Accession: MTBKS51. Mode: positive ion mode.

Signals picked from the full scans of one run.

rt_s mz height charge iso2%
1063 652.655 9.8e1 - -
1063 663.464 8.5e1 - -
1063 738.614 8.0e1 - -
1063 383.327 7.3e1 - -
1063 583.587 6.7e1 - -
1063 921.736 4.9e1 - -
1063 518.443 1.4e2 - -
1063 574.507 1.4e2 - -
1063 492.430 1.4e2 - -
1063 405.313 1.2e2 - -
1063 657.546 1.2e2 - -
1063 539.517 1.2e2 - -
1063 488.397 1.1e2 - -
1063 408.347 1.0e2 - -
1063 568.470 1.0e2 - -
1063 450.391 1.0e2 - -
1063 526.521 9.2e1 - -
1063 732.585 8.7e1 - -
1063 740.631 8.5e1 - -
1063 427.385 6.3e1 - -
1063 367.311 6.1e1 - -
1063 470.451 5.6e1 - -
1063 418.314 4.8e1 - -
1064 510.482 1.4e2 - -
1064 595.488 1.3e2 - -
1064 395.330 1.3e2 - -
1064 568.563 1.3e2 - -
1064 581.467 1.2e2 - -
1064 539.431 1.1e2 - -
1064 668.560 1.0e2 - -
1064 664.662 9.3e1 - -
1064 725.605 8.9e1 - -
1064 313.233 8.8e1 - -
1064 967.808 4.8e1 - -
1064 1027.873 4.4e1 - -
1064 532.449 1.5e2 - -
1064 217.103 1.1e2 - -
1064 450.384 9.5e1 - -
1064 697.587 9.2e1 - -
1064 554.447 8.1e1 - -
1064 610.187 6.9e1 - -
1064 444.341 6.2e1 - -
1064 430.318 4.8e1 - -
1064 981.833 4.4e1 - -
1065 439.387 1.4e2 - -
1065 684.586 1.4e2 - -
1065 512.404 1.4e2 - -
1065 423.354 1.3e2 - -
1065 409.347 1.3e2 - -
1065 627.513 1.3e2 - -
1065 441.334 1.2e2 - -
1065 696.602 1.1e2 - -
1065 667.547 8.9e1 - -
1065 691.520 8.5e1 - -
1065 754.644 7.3e1 - -
1065 444.332 6.2e1 - -
1065 723.611 5.3e1 - -
1065 546.484 1.5e2 - -
1065 598.511 1.3e2 - -
1065 553.536 1.1e2 - -
1065 380.322 9.2e1 - -
1065 681.565 8.6e1 - -
1065 727.641 7.8e1 - -
1065 420.339 7.6e1 - -
1065 666.674 7.4e1 - -
1065 917.760 5.0e1 - -
1065 398.346 4.8e1 - -
1065 911.756 4.4e1 - -
1066 634.615 1.5e2 - -
1066 583.487 1.4e2 - -
1066 611.522 1.3e2 - -
1066 639.545 1.2e2 - -
1066 516.425 1.2e2 - -
1066 554.558 1.2e2 - -
1066 638.634 1.2e2 - -
1066 676.654 9.3e1 - -
1066 733.580 9.2e1 - -
1066 422.350 7.9e1 - -
1066 731.573 7.3e1 - -
1066 716.558 6.7e1 - -
1066 745.588 6.4e1 - -
1066 413.365 5.3e1 - -
1066 963.784 4.8e1 - -
1066 470.367 4.6e1 - -
1066 443.334 1.4e2 - -
1066 610.615 1.3e2 - -
1066 613.509 1.3e2 - -
1066 653.545 1.2e2 - -
1066 689.535 8.9e1 - -
1066 711.598 7.8e1 - -
1066 663.646 7.3e1 - -
1066 446.336 7.1e1 - -
1066 702.680 6.2e1 - -
1066 719.540 6.2e1 - -
1066 789.609 6.2e1 - -
1066 354.283 5.7e1 - -
1066 788.606 5.4e1 - -
1066 816.640 5.2e1 - -
1067 512.414 1.5e2 - -
1067 438.376 1.3e2 - -
1067 466.413 1.3e2 - -
1067 712.614 1.2e2 - -
1067 335.275 1.2e2 - -
1067 655.552 1.2e2 - -
1067 525.499 1.1e2 - -
1067 474.379 9.7e1 - -
1067 512.507 7.6e1 - -
1067 448.370 7.4e1 - -
1067 646.613 1.3e2 - -
1067 411.354 1.2e2 - -
1067 596.603 1.1e2 - -
1068 445.791 1.1e2 - -
1068 660.630 1.0e2 - -
1068 484.823 8.7e1 - -
1069 504.835 7.7e1 - -
1069 115.968 1.5e2 - -
1069 114.017 1.4e2 - -
1069 104.010 1.3e2 - -
1069 271.879 9.4e1 - -
1070 142.926 1.3e2 - -
1070 183.956 1.4e2 - -
1071 284.833 1.1e2 - -
1071 103.957 9.2e1 - -
1071 286.833 9.2e1 - -
1071 148.934 6.7e1 - -
1072 300.891 1.3e2 - -
1072 311.882 3.3e1 - -
1072 293.855 8.5e1 - -
1072 112.958 3.9e1 - -
1072 143.042 3.2e1 - -
1073 158.003 1.2e2 - -
1073 277.862 8.2e1 - -
1073 326.874 7.1e1 - -
1073 398.752 4.4e1 - -
1073 328.880 8.2e1 - -
1073 253.837 4.5e1 - -
1073 104.006 3.2e1 - -
1074 297.871 1.2e2 - -
1074 130.008 9.2e1 - -
1074 105.963 7.0e1 - -
1074 138.995 5.9e1 - -
1074 117.935 4.3e1 - -
1074 109.020 3.8e1 - -
1074 394.768 3.4e1 - -
1074 190.981 1.1e2 - -
1074 156.969 7.7e1 - -
1074 110.519 7.5e1 - -
1074 312.880 5.7e1 - -
1074 126.963 5.5e1 - -
1074 163.994 5.2e1 - -
1074 127.967 3.2e1 - -
1075 169.978 1.1e2 - -
1075 156.973 1.0e2 - -
1075 176.973 4.0e1 - -
1075 525.702 3.2e1 - -
1075 297.879 1.5e2 - -
1075 494.809 5.0e1 - -
1075 406.782 3.9e1 - -
1076 171.993 1.1e2 - -
1076 408.780 1.1e2 - -
1076 304.885 9.9e1 - -
1076 112.959 5.8e1 - -
1076 247.938 4.8e1 - -
1076 420.786 3.5e1 - -
1076 264.868 3.1e1 - -
1076 271.878 6.6e1 - -
1076 312.883 5.3e1 - -
1076 129.956 5.1e1 - -
1076 375.788 3.6e1 - -
1077 143.043 3.1e1 - -
1077 275.885 1.1e2 - -
1078 408.784 1.2e2 - -
1078 247.941 6.8e1 - -
1078 200.996 5.4e1 - -
1078 481.713 3.3e1 - -
1079 114.967 1.2e2 - -
1079 155.988 6.0e1 - -
1079 147.969 1.0e2 - -
1079 254.860 9.8e1 - -
1079 102.014 5.3e1 - -
1079 140.956 3.9e1 - -
1079 131.975 3.4e1 - -
1079 509.711 3.1e1 - -
1080 288.885 6.6e1 - -
1080 180.988 3.9e1 - -
1080 597.638 3.3e1 - -
1080 270.890 3.3e1 - -
1081 139.965 1.4e2 - -
1081 183.981 5.7e1 - -
1081 276.894 5.7e1 - -
1081 294.859 5.3e1 - -
1081 230.882 3.2e1 - -
1082 263.862 6.1e1 - -
1082 363.790 1.2e2 - -
1082 156.967 5.3e1 - -
1082 509.716 4.5e1 - -
1082 129.954 3.7e1 - -
1082 131.971 3.2e1 - -
1083 142.962 1.3e2 - -
1083 363.785 1.3e2 - -
1083 259.885 9.4e1 - -
1083 480.716 6.4e1 - -
1083 318.787 5.9e1 - -
1084 361.790 3.9e1 - -
1085 244.867 5.1e1 - -
1085 247.865 3.5e1 - -
1086 408.782 8.6e1 - -
1086 112.961 4.8e1 - -
1087 143.961 6.8e1 - -
1089 295.878 5.4e1 - -
1089 303.878 4.5e1 - -
1090 145.934 4.2e1 - -
1092 151.953 5.0e1 - -
1094 115.965 4.8e1 - -
1094 363.782 3.6e1 - -
1095 102.014 3.1e1 - -
1097 139.964 6.5e1 - -
1097 408.779 4.3e1 - -
1099 263.864 4.2e1 - -
1103 186.958 5.8e1 - -
1103 102.012 3.1e1 - -
1104 158.004 3.7e1 - -
1105 145.931 4.7e1 - -
1107 107.951 3.4e1 - -
1107 149.949 3.1e1 - -
1114 246.860 4.4e1 - -
1114 139.962 3.8e1 - -
1119 143.959 5.6e1 - -
1120 145.931 5.2e1 - -
1125 246.862 3.6e1 - -
1125 145.929 3.5e1 - -
1127 146.936 4.9e1 - -
1131 139.965 3.4e1 - -
1139 107.951 3.9e1 - -
1140 146.934 4.0e1 - -
1144 128.950 5.9e1 - -
1145 143.957 4.8e1 - -
1151 107.950 3.9e1 - -
1161 128.949 5.6e1 - -
1164 135.943 6.0e1 - -
